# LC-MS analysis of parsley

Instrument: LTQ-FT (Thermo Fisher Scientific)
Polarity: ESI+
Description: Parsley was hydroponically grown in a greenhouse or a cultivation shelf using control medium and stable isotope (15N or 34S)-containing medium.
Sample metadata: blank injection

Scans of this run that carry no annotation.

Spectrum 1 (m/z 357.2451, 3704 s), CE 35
{"peakList": {"119.0419": 2.8,"245.3014": 3.8,"269.1340": 2.4,"311.1906": 3.0,"316.0338": 6.8,"321.2361": 12.3,"328.3959": 3.7,"339.3233": 100.0,"340.3807": 2.5}}

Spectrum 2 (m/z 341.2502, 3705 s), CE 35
{"peakList": {"108.9374": 16.7,"120.9745": 21.2,"135.1354": 34.2,"149.0205": 21.9,"161.0498": 22.9,"173.0308": 15.5,"175.0846": 26.1,"217.0711": 30.5,"227.2468": 13.8,"231.2226": 22.5,"247.2654": 28.8,"295.2474": 17.5,"296.2952": 17.4,"299.3550": 31.0,"300.0702": 28.4,"305.3178": 20.7,"312.3828": 16.5,"322.7629": 100.0}}

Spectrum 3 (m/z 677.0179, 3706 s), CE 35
{"peakList": {"408.3082": 11.2,"411.1476": 12.2,"500.7344": 8.9,"540.6375": 8.7,"570.3226": 9.4,"577.2181": 7.5,"617.7033": 13.6,"621.8544": 6.8,"622.6873": 9.2,"630.2095": 13.1,"635.1535": 8.2,"641.3427": 21.8,"650.8113": 9.7,"652.5571": 10.5,"658.8932": 100.0,"659.9110": 27.1,"662.9368": 7.0,"668.0610": 26.0}}

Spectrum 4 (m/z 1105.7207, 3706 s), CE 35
{"peakList": {"755.8003": 100.0,"822.8235": 40.5,"915.0813": 37.9}}

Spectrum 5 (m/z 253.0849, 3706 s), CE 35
{"peakList": {"89.0355": 9.1,"95.1006": 7.4,"98.9722": 9.6,"105.0484": 10.6,"129.0804": 8.6,"135.0937": 10.3,"151.0932": 62.1,"169.0344": 9.0,"176.9856": 8.0,"193.0635": 8.7,"195.0440": 20.6,"197.0870": 11.5,"207.0915": 18.1,"212.1548": 8.5,"217.0437": 15.9,"225.0455": 25.2,"225.8515": 8.3,"235.0698": 100.0}}

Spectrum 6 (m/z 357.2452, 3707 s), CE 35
{"peakList": {"202.2007": 2.1,"245.2754": 4.2,"263.2405": 2.0,"315.9160": 9.5,"321.3045": 10.5,"333.8536": 2.6,"339.2814": 100.0}}

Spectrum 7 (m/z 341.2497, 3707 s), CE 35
{"peakList": {"135.0580": 4.3,"161.1343": 2.5,"175.0702": 2.3,"245.1178": 2.3,"247.2510": 6.2,"305.3784": 3.1,"323.3071": 100.0}}

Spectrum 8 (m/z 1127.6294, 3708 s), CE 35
{"peakList": {"1016.9775": 72.7,"1085.4062": 100.0,"1100.5029": 79.7}}

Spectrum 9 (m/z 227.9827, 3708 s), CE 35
{"peakList": {"186.9186": 100.0,"193.1348": 2.3,"200.1293": 3.4,"210.1573": 8.0,"216.0040": 2.3}}

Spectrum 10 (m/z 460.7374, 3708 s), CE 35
{"peakList": {"168.9111": 14.9,"237.1834": 12.2,"308.2563": 18.7,"309.2435": 21.4,"310.3618": 14.9,"363.1896": 19.0,"373.9839": 11.5,"386.9972": 44.5,"396.3869": 13.0,"403.4953": 20.8,"414.2008": 49.2,"415.1964": 35.1,"417.2647": 11.5,"419.0782": 100.0,"420.0182": 12.8,"423.8663": 15.1,"443.4143": 93.1,"445.5475": 12.7}}

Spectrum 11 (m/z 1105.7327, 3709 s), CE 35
{"peakList": {"1078.8804": 100.0,"1085.3630": 77.9,"1087.2839": 25.5}}

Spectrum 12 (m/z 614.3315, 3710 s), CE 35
{"peakList": {"301.3146": 16.1,"345.0588": 16.1,"363.3173": 18.5,"402.0995": 16.0,"407.1971": 36.0,"444.1726": 16.2,"456.2943": 25.6,"471.9510": 24.3,"508.2924": 18.3,"526.7397": 15.4,"537.1445": 30.9,"542.3076": 39.7,"567.6005": 36.3,"575.2813": 18.0,"578.3386": 25.5,"584.7496": 20.9,"596.0889": 100.0,"597.4844": 92.2}}

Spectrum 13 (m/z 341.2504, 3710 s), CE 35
{"peakList": {"121.0496": 4.1,"148.9833": 3.2,"243.0375": 2.4,"295.1828": 3.8,"298.7328": 2.2,"299.8528": 5.4,"305.2880": 4.6,"323.2617": 100.0}}

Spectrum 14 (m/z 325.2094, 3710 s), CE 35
{"peakList": {"212.0913": 3.1,"213.0847": 2.7,"268.1725": 75.7,"269.2502": 100.0,"307.1231": 13.7}}

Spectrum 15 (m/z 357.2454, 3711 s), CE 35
{"peakList": {"245.2394": 3.1,"303.1355": 2.0,"311.1050": 4.0,"314.3582": 2.8,"315.8012": 8.8,"321.2990": 15.0,"337.8734": 5.3,"339.3502": 100.0,"340.3800": 2.3}}

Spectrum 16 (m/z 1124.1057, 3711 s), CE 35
{"peakList": {"667.6437": 12.3,"718.3647": 6.4,"990.4243": 14.4,"991.0425": 6.4,"1081.7474": 23.3,"1092.3300": 28.6,"1106.3647": 100.0}}

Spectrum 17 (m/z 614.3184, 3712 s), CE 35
{"peakList": {"343.9697": 9.3,"463.1526": 9.6,"495.2584": 10.0,"522.4779": 26.2,"539.7407": 13.2,"550.4418": 25.5,"567.8141": 24.7,"569.5003": 13.4,"571.0202": 27.4,"572.6566": 10.0,"577.8856": 9.4,"585.0251": 8.4,"585.9072": 21.9,"594.4703": 9.7,"596.0248": 100.0,"596.9742": 18.1,"597.5799": 26.0,"605.5838": 20.1}}

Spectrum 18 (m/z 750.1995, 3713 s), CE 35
{"peakList": {"432.5165": 12.0,"490.1154": 13.4,"535.6763": 12.0,"586.1235": 30.6,"643.9573": 17.8,"646.9941": 6.3,"662.5634": 37.1,"664.5782": 9.7,"687.7355": 15.3,"691.8270": 17.7,"706.6953": 29.1,"707.6614": 7.1,"713.0292": 51.1,"714.5572": 22.8,"726.6323": 11.2,"731.8135": 100.0,"732.6794": 13.4,"741.9708": 20.8}}

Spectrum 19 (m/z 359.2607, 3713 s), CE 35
{"peakList": {"171.1163": 3.0,"172.8559": 2.5,"227.0914": 3.1,"255.2736": 6.3,"265.3193": 3.0,"275.2406": 3.0,"276.1316": 2.9,"283.1905": 2.3,"287.2116": 2.1,"296.3085": 8.8,"297.2416": 2.5,"299.3111": 2.2,"313.2577": 9.5,"314.7062": 4.7,"315.6687": 3.4,"318.0736": 6.5,"323.3864": 18.6,"341.3178": 100.0}}

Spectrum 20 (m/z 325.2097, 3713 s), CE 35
{"peakList": {"212.1443": 3.6,"213.1270": 2.3,"247.2844": 2.7,"268.1434": 88.1,"269.1790": 100.0,"307.2753": 13.7}}

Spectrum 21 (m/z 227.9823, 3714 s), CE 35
{"peakList": {"186.9585": 100.0,"192.2353": 2.2,"207.1376": 3.6,"209.1504": 3.0,"210.1921": 8.1,"211.2157": 2.4,"216.2038": 6.2,"225.9477": 2.1}}

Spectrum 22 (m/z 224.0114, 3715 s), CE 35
{"peakList": {"152.0937": 3.9,"153.0787": 5.0,"165.0217": 3.1,"180.0736": 3.0,"182.9412": 100.0,"195.0388": 2.5,"204.7592": 4.5,"207.0818": 33.4,"208.0141": 18.8,"208.9781": 4.3}}

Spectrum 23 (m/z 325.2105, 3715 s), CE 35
{"peakList": {"212.1537": 3.2,"213.1211": 3.0,"268.1816": 92.7,"269.1797": 100.0,"307.2365": 9.7}}

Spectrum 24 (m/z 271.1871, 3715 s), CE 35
{"peakList": {"95.0199": 3.4,"97.0057": 4.1,"139.1401": 2.9,"143.1315": 3.4,"147.0875": 8.3,"151.1646": 3.5,"157.0668": 4.8,"164.9491": 2.9,"175.0208": 3.1,"182.9261": 2.8,"211.1739": 15.4,"225.0898": 3.0,"229.2871": 5.9,"230.1068": 7.5,"235.0790": 4.4,"237.1383": 5.6,"239.1840": 2.8,"253.1471": 100.0}}

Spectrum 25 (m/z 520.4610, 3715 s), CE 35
{"peakList": {"281.0146": 6.1,"298.9196": 15.5,"312.8477": 11.3,"369.6915": 13.3,"419.2802": 8.5,"422.4662": 5.6,"437.4865": 9.5,"466.8005": 20.2,"474.0804": 17.8,"477.0329": 11.2,"479.3354": 47.5,"485.1944": 5.1,"494.5384": 5.5,"497.5189": 4.8,"502.1856": 38.2,"503.3679": 100.0,"511.2913": 4.9,"514.7068": 7.9}}

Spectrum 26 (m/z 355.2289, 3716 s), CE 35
{"peakList": {"193.1422": 2.5,"243.1318": 3.9,"261.3036": 3.1,"267.1707": 4.0,"309.2508": 3.1,"310.1978": 2.7,"313.8801": 29.1,"318.7487": 2.0,"319.3923": 5.1,"326.3910": 59.1,"336.3124": 26.9,"337.2758": 100.0}}

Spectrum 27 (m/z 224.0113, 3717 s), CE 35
{"peakList": {"152.1773": 3.3,"153.1785": 5.2,"164.9887": 2.5,"179.9542": 2.5,"182.9115": 100.0,"200.9669": 8.3,"205.2618": 6.2,"207.0709": 23.9,"208.0183": 13.0,"209.0563": 2.4,"210.0210": 3.5}}

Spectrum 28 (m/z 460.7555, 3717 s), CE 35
{"peakList": {"133.0519": 13.8,"239.9375": 10.9,"247.2942": 21.7,"304.3521": 15.5,"351.6703": 12.8,"379.2444": 13.7,"389.1929": 10.2,"397.2776": 24.5,"398.2492": 14.1,"402.9691": 17.0,"414.2608": 46.8,"415.1857": 72.9,"419.2257": 92.7,"425.2290": 14.0,"429.1608": 23.6,"442.2150": 100.0,"443.1975": 59.8,"453.4774": 12.8}}

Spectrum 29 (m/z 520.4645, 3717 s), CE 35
{"peakList": {"221.0836": 19.1,"269.1047": 16.4,"280.9705": 18.8,"308.9777": 20.8,"309.7533": 9.8,"313.1331": 11.9,"371.2172": 12.9,"448.1260": 11.5,"449.3809": 15.2,"473.3904": 20.1,"474.2624": 25.5,"479.1760": 30.8,"484.1015": 18.0,"484.9050": 14.9,"489.7029": 40.3,"502.2070": 88.4,"503.4224": 100.0,"506.5276": 12.9}}

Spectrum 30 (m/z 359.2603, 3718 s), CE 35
{"peakList": {"246.9977": 3.0,"254.9244": 4.2,"296.2528": 2.2,"298.0746": 2.1,"312.8404": 6.3,"313.6886": 2.3,"314.7834": 3.6,"317.9469": 9.4,"323.1989": 13.5,"324.0421": 2.6,"335.8002": 2.1,"341.3746": 100.0,"342.2235": 3.8,"349.9851": 3.7}}

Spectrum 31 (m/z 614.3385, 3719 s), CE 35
{"peakList": {"249.0043": 5.4,"325.2607": 6.7,"361.2259": 9.5,"394.4659": 7.3,"401.4022": 23.0,"404.2762": 5.6,"407.1746": 8.5,"483.3560": 12.0,"509.3731": 23.5,"521.8394": 10.4,"551.5080": 9.6,"567.9233": 20.7,"570.1334": 5.9,"571.6136": 9.7,"586.8039": 11.1,"596.2972": 100.0,"597.4868": 15.2,"599.3560": 8.6}}

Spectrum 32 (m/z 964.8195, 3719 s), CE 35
{"peakList": {"632.4802": 24.7,"673.1385": 32.4,"708.1025": 13.9,"790.3295": 45.7,"802.9274": 60.1,"839.9876": 21.6,"884.7242": 37.8,"918.6019": 65.2,"920.0473": 16.9,"945.7692": 27.0,"947.1898": 95.4,"949.2859": 100.0}}

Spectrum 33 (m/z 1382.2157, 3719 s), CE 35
{"peakList": {"1289.7579": 68.6,"1325.2065": 86.2,"1338.3252": 100.0}}

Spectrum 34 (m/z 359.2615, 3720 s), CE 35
{"peakList": {"106.0464": 3.6,"202.0908": 2.8,"251.1520": 3.3,"271.2175": 3.0,"275.9839": 2.5,"281.2435": 2.7,"298.2134": 2.6,"313.2513": 5.4,"315.3588": 2.9,"317.7031": 4.6,"319.3668": 2.6,"322.7254": 4.1,"335.3260": 2.0,"341.3187": 100.0,"350.0992": 3.0}}

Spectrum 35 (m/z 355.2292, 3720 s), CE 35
{"peakList": {"139.1374": 2.8,"160.8974": 3.1,"187.1985": 2.8,"191.1163": 3.1,"195.2207": 2.6,"225.1041": 2.6,"233.1305": 2.6,"243.2491": 6.0,"267.1471": 8.4,"309.3504": 5.3,"311.0958": 6.8,"313.8753": 100.0,"319.3273": 14.8,"323.2738": 2.6,"334.3395": 3.5,"335.0018": 6.5,"343.2889": 3.5,"348.9391": 7.5}}

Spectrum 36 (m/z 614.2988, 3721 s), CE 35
{"peakList": {"243.1582": 13.6,"286.8353": 10.2,"340.4207": 15.0,"404.6683": 8.7,"419.1105": 11.7,"425.4641": 8.7,"486.1630": 13.8,"507.2446": 14.0,"552.4996": 8.2,"561.9003": 8.5,"567.7582": 19.2,"568.5434": 13.3,"573.3345": 8.0,"577.8553": 30.9,"581.1917": 12.3,"592.6320": 24.2,"595.9228": 100.0,"596.9600": 17.5}}

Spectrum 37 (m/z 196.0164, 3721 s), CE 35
{"peakList": {"84.0282": 3.5,"89.0391": 3.9,"93.0631": 2.9,"107.1424": 2.0,"109.9164": 2.0,"133.0373": 2.5,"138.0502": 97.2,"139.0784": 14.3,"151.1254": 4.5,"152.0224": 11.5,"154.8702": 100.0,"160.0833": 4.5,"167.1437": 4.3,"177.1368": 6.0,"178.1146": 7.1,"179.2130": 3.6,"186.8994": 5.2}}

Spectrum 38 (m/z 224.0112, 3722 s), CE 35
{"peakList": {"147.1422": 4.4,"152.0476": 5.5,"153.0976": 6.1,"165.0393": 3.2,"182.9167": 100.0,"194.0078": 2.0,"196.2497": 2.7,"200.8775": 9.7,"205.2215": 6.4,"207.1927": 21.2,"208.0756": 21.4,"209.1227": 3.0,"209.9569": 2.4}}

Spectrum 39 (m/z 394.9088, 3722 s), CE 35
{"peakList": {"249.0621": 3.3,"251.1957": 2.1,"255.1782": 2.3,"265.1801": 6.3,"269.2056": 3.5,"285.1687": 2.9,"335.3326": 7.1,"348.9350": 2.6,"352.1888": 4.3,"353.9774": 3.2,"355.1826": 2.5,"373.2462": 3.1,"374.0413": 15.0,"376.2499": 23.8,"377.2319": 100.0,"377.8470": 3.0,"379.7298": 2.3}}

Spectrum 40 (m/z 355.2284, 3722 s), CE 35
{"peakList": {"159.1057": 2.1,"239.0649": 2.1,"261.3275": 3.8,"267.0782": 5.6,"313.7593": 38.2,"319.3334": 6.6,"326.4013": 69.3,"327.3776": 17.0,"336.2585": 26.1,"337.2611": 100.0,"338.2889": 2.2}}

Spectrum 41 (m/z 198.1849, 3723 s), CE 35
{"peakList": {"69.0065": 52.6,"79.0231": 30.7,"81.0553": 51.9,"82.9675": 100.0,"86.0734": 19.2,"93.0578": 41.1,"94.9918": 38.0,"97.0548": 94.6,"100.0290": 41.3,"107.0419": 65.4,"110.8900": 55.0,"114.0887": 22.8,"121.0464": 59.5,"128.0985": 34.6,"156.9300": 24.1,"163.1148": 44.9,"180.1275": 33.3,"181.1362": 44.5}}

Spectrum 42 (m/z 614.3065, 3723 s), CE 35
{"peakList": {"284.9294": 13.8,"346.0236": 20.7,"387.2113": 55.9,"405.4330": 28.5,"437.7040": 16.1,"465.3564": 17.9,"514.6689": 42.9,"533.5672": 47.5,"551.6857": 38.6,"568.0190": 66.7,"569.5995": 16.7,"572.5253": 36.7,"578.1052": 16.7,"581.2847": 30.1,"582.9205": 28.9,"596.0764": 100.0,"596.8132": 16.8,"601.8502": 23.6}}

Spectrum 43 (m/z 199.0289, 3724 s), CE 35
{"peakList": {"68.8919": 17.0,"81.0275": 19.2,"83.0619": 38.3,"85.9847": 10.2,"93.0105": 20.0,"95.0517": 16.7,"96.9728": 36.7,"100.0719": 9.9,"107.0304": 23.3,"111.0953": 15.5,"114.0784": 14.2,"121.0414": 17.5,"125.1102": 7.0,"128.0568": 10.2,"157.8712": 100.0,"163.1305": 10.9,"180.1492": 9.6,"181.1428": 11.3}}

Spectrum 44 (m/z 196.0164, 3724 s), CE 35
{"peakList": {"81.0376": 2.6,"89.0767": 5.0,"96.0130": 2.4,"132.9322": 2.4,"137.1320": 5.3,"138.0000": 72.0,"138.9810": 10.4,"150.9018": 5.6,"151.9225": 6.3,"154.9067": 100.0,"161.1806": 2.8,"163.1352": 2.1,"172.8416": 3.7,"175.2276": 19.6,"177.1048": 10.0,"178.1395": 10.5}}

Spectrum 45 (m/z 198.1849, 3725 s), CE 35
{"peakList": {"69.0073": 48.1,"78.8785": 20.4,"81.0632": 46.3,"83.0223": 100.0,"92.9886": 42.9,"95.0628": 39.9,"96.9223": 91.7,"100.0514": 30.2,"106.9846": 48.7,"110.9878": 34.0,"114.0509": 26.9,"121.1004": 43.4,"128.1500": 26.8,"135.1213": 19.6,"156.9667": 21.9,"163.0964": 46.6,"180.0785": 26.2,"181.1365": 48.6}}

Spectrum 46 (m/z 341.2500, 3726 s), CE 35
{"peakList": {"307.2374": 3.7,"325.3238": 100.0}}

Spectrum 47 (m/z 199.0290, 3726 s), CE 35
{"peakList": {"66.9991": 8.3,"72.0025": 9.1,"79.0117": 9.0,"81.0299": 19.4,"83.0530": 38.8,"86.0912": 9.7,"92.9987": 20.4,"95.0942": 20.3,"97.0478": 43.3,"99.9825": 19.5,"106.9962": 21.2,"110.9770": 21.8,"114.0085": 16.0,"121.0434": 24.9,"128.1338": 14.3,"157.9865": 100.0,"163.1595": 13.8,"181.1668": 20.6}}

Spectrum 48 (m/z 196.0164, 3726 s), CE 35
{"peakList": {"81.0300": 5.0,"97.0668": 2.1,"107.0346": 3.3,"125.1304": 2.2,"132.9709": 3.9,"134.9839": 3.2,"136.1418": 2.5,"138.0427": 100.0,"139.0779": 13.4,"151.0209": 7.4,"152.0840": 8.5,"153.0506": 4.0,"154.9242": 95.4,"168.0123": 2.6,"176.9910": 5.4,"177.9216": 11.7,"179.1234": 3.4,"180.0287": 3.5}}

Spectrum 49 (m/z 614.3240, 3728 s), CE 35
{"peakList": {"347.3984": 10.5,"412.2310": 11.9,"442.0594": 23.8,"462.2398": 12.5,"485.8967": 12.4,"489.5806": 9.8,"490.5370": 10.8,"509.7643": 12.5,"550.0825": 12.8,"557.3712": 23.2,"572.8206": 10.6,"574.9220": 15.4,"575.8944": 16.5,"578.2778": 11.2,"586.4991": 13.6,"590.7602": 18.4,"596.1360": 100.0,"597.1907": 28.0}}

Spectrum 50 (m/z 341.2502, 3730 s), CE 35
{"peakList": {"307.2455": 2.5,"314.3127": 13.9,"325.1492": 100.0}}

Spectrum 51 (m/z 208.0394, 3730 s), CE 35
{"peakList": {"89.1038": 2.1,"133.0405": 3.7,"134.0819": 6.9,"138.0689": 8.1,"146.0835": 4.6,"151.0094": 5.4,"152.0046": 4.2,"166.8997": 100.0,"180.2300": 28.2,"184.9908": 23.2,"190.1431": 9.1,"192.1958": 3.2}}

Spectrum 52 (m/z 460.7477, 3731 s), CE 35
{"peakList": {"175.0043": 6.5,"208.2195": 6.2,"229.0383": 6.9,"261.1987": 10.7,"275.0725": 15.7,"319.3598": 9.2,"362.9085": 8.6,"396.4295": 13.5,"397.3249": 12.0,"414.2687": 22.1,"415.2239": 14.2,"419.3166": 32.9,"428.5111": 7.3,"431.0803": 22.2,"431.7060": 18.9,"435.9690": 10.5,"442.4093": 100.0,"443.2303": 93.5}}

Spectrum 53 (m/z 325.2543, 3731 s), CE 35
{"peakList": {"213.1527": 3.0,"268.1790": 25.8,"269.2573": 100.0,"307.1889": 12.5}}

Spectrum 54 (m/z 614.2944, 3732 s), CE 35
{"peakList": {"258.2072": 13.5,"309.1898": 12.4,"483.2549": 14.3,"486.1755": 16.9,"509.6213": 12.1,"518.3156": 10.1,"519.3167": 19.4,"522.1511": 9.9,"553.1664": 36.7,"556.2560": 23.6,"567.8934": 21.9,"568.5901": 16.1,"577.8265": 31.6,"587.8192": 20.3,"595.7136": 100.0,"596.7186": 51.8,"602.4628": 28.2,"605.5718": 43.0}}

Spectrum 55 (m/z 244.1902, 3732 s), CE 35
{"peakList": {"226.1246": 100.0}}

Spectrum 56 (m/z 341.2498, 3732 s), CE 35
{"peakList": {"121.0672": 2.7,"161.0771": 2.5,"175.0325": 2.6,"189.0808": 2.4,"245.2339": 3.1,"247.2873": 5.1,"300.1833": 3.5,"305.2190": 3.6,"312.2892": 2.3,"323.2228": 100.0,"332.3714": 2.2}}

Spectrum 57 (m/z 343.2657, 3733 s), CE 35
{"peakList": {"307.1693": 3.3,"325.3008": 100.0}}

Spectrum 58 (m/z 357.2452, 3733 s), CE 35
{"peakList": {"217.1448": 2.1,"245.2396": 6.0,"263.2205": 5.0,"297.0608": 2.4,"315.7753": 13.7,"321.3844": 13.8,"338.6708": 61.8,"339.3640": 100.0}}

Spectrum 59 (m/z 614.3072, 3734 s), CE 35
{"peakList": {"340.3440": 17.6,"352.7414": 16.8,"383.1202": 16.6,"404.3459": 15.9,"481.0284": 7.6,"533.4206": 15.2,"540.1962": 15.8,"549.2034": 12.2,"557.5506": 10.7,"567.5485": 10.1,"568.2106": 10.1,"571.2966": 15.5,"572.9689": 9.1,"579.0075": 7.5,"592.6794": 39.6,"595.3307": 51.5,"595.9974": 67.3,"597.0828": 100.0}}

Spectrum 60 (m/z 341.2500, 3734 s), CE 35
{"peakList": {"121.0595": 3.6,"135.1242": 5.8,"161.0957": 2.3,"175.0846": 2.1,"209.1299": 2.0,"217.1133": 2.6,"245.0984": 2.9,"299.2339": 2.2,"300.0028": 5.6,"305.2607": 3.0,"313.3600": 2.1,"323.2348": 100.0}}

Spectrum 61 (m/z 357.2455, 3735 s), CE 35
{"peakList": {"315.9531": 14.3,"321.3527": 9.6,"333.7672": 2.1,"339.4060": 100.0}}

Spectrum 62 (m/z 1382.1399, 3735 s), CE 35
{"peakList": {"1185.3636": 43.6,"1353.9761": 100.0}}

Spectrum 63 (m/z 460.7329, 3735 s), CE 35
{"peakList": {"236.1706": 7.1,"291.1484": 7.5,"320.2624": 9.5,"355.4180": 9.8,"387.8155": 16.1,"396.1839": 7.4,"397.3289": 8.6,"403.3805": 12.5,"412.2937": 7.2,"414.2455": 31.2,"416.4880": 7.6,"419.4361": 44.5,"425.0989": 19.8,"426.1512": 11.6,"442.2226": 100.0,"443.2763": 81.0,"449.0410": 26.8,"452.0768": 18.6}}

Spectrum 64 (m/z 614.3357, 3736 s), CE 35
{"peakList": {"251.1730": 11.6,"270.0096": 8.8,"280.8443": 12.1,"328.2853": 14.9,"351.3209": 10.9,"371.3088": 12.6,"488.0533": 15.8,"520.7922": 9.5,"525.9561": 14.6,"545.3156": 15.7,"563.8560": 48.4,"567.8392": 9.1,"578.3270": 19.6,"581.8484": 20.2,"583.5826": 12.9,"591.2055": 26.5,"595.7925": 100.0,"596.4217": 83.4}}

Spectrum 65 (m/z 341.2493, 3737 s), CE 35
{"peakList": {"121.0800": 4.2,"135.1364": 3.7,"137.1341": 2.3,"149.0141": 3.8,"161.1048": 3.0,"305.2504": 3.2,"323.3019": 100.0}}

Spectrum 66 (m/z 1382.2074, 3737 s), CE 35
{"peakList": {"1336.9253": 23.9,"1363.9120": 100.0,"1372.4929": 36.5}}

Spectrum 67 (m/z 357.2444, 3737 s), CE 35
{"peakList": {"257.2891": 2.5,"263.3039": 3.9,"299.2625": 2.0,"311.3171": 2.3,"314.3705": 2.4,"315.9760": 9.4,"321.2210": 10.8,"333.6857": 4.5,"339.2876": 100.0,"340.3405": 2.2}}

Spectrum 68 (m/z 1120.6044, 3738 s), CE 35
{"peakList": {"697.5835": 25.0,"778.0303": 36.0,"878.3295": 24.2,"990.0009": 100.0,"1076.5605": 5.8,"1085.2921": 13.1,"1103.0222": 49.5}}

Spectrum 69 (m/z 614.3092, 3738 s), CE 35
{"peakList": {"358.7141": 11.4,"382.3337": 9.5,"395.4158": 15.7,"399.4793": 14.3,"435.1627": 9.2,"437.1992": 11.3,"488.2141": 13.2,"501.6778": 11.1,"521.3223": 28.2,"532.1152": 19.3,"541.6957": 16.7,"570.2015": 20.8,"581.5582": 15.4,"591.3566": 19.3,"595.4140": 100.0,"596.2453": 95.1,"601.6469": 40.5,"602.7216": 43.2}}

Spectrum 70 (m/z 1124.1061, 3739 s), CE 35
{"peakList": {"431.1233": 17.1,"789.7700": 100.0,"791.8401": 30.3,"880.0220": 55.2,"965.3384": 21.2,"991.9636": 90.9,"1095.7042": 42.2,"1105.9434": 14.1,"1109.7274": 43.2}}

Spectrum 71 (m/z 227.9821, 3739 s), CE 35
{"peakList": {"71.1035": 2.1,"168.1716": 2.2,"174.0114": 2.9,"186.9653": 100.0,"198.9890": 5.3,"209.1695": 97.5,"210.1691": 40.7}}

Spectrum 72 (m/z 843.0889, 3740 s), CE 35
{"peakList": {"337.2776": 5.1,"503.5128": 3.6,"590.3019": 6.6,"593.1555": 4.8,"610.9858": 16.1,"656.4182": 7.8,"703.9420": 7.7,"728.7874": 12.7,"748.5576": 8.9,"752.5258": 31.5,"761.7412": 11.2,"783.8675": 3.3,"784.5896": 6.9,"796.0707": 28.1,"813.8884": 28.1,"824.0406": 34.0,"824.8923": 100.0,"825.4966": 13.0}}

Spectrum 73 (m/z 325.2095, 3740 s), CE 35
{"peakList": {"213.1461": 2.2,"268.1375": 98.8,"269.2184": 100.0,"307.1353": 12.7}}

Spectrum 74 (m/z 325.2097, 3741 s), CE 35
{"peakList": {"212.0520": 3.5,"213.1292": 2.8,"268.1653": 68.4,"269.1924": 100.0,"283.7043": 2.4,"289.2984": 2.1,"307.1491": 15.4,"309.2858": 2.0}}
